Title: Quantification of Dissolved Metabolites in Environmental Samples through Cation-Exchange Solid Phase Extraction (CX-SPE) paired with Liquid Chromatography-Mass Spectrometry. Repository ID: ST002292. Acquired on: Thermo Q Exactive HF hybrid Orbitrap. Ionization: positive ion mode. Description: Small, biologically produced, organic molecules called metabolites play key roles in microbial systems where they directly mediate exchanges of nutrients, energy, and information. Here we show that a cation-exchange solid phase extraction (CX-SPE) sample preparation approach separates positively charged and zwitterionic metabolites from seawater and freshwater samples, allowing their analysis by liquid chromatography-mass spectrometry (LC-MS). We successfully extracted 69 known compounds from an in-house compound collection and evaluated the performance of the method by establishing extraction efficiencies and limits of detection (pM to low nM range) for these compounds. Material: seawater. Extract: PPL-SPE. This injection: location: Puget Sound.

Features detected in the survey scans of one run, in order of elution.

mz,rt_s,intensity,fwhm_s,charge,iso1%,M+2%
312.144,410,2.1e4,24,-,-,-
94.053,410,2.0e4,12,-,-,-
168.077,410,2.0e4,14,-,-,-
196.097,410,2.0e4,36,-,-,-
297.191,410,1.9e4,5,-,-,-
312.040,410,1.8e4,13,-,-,-
148.097,410,1.7e4,8,-,-,-
199.180,411,9.9e4,55,-,-,-
171.084,411,2.2e4,25,-,-,-
196.133,411,2.0e4,24,-,-,-
184.108,411,1.7e4,6,-,-,-
256.154,411,1.7e4,10,-,-,-
229.154,412,3.6e4,29,-,-,-
91.095,412,3.1e4,66,-,-,-
85.040,412,2.0e4,16,-,-,-
283.128,412,2.0e4,16,-,-,-
302.138,412,1.8e4,26,-,-,-
267.134,412,1.7e4,5,-,-,-
414.175,412,1.6e4,8,-,-,-
111.044,413,2.2e4,20,-,-,-
115.050,413,1.7e4,5,-,-,-
234.185,413,1.6e4,9,-,-,-
213.094,415,1.2e5,14,-,-,-
146.081,415,2.5e4,38,-,-,-
252.123,415,2.3e4,40,-,-,-
208.170,415,1.9e4,7,-,-,-
434.038,415,1.5e4,7,-,-,-
265.118,416,2.1e4,19,-,-,-
60.081,417,3.5e4,14,-,-,-
89.060,418,1.6e4,10,-,-,-
136.051,418,4.2e4,18,-,-,-
137.082,418,3.4e4,6,-,-,-
202.108,418,2.4e4,13,-,-,-
410.374,418,2.3e4,8,-,-,-
372.961,418,2.3e4,15,-,-,-
90.055,418,1.9e4,22,-,-,-
200.128,418,1.9e4,7,-,-,-
204.124,418,1.8e4,5,-,-,-
170.129,418,1.8e4,7,-,-,-
224.128,418,1.7e4,23,-,-,-
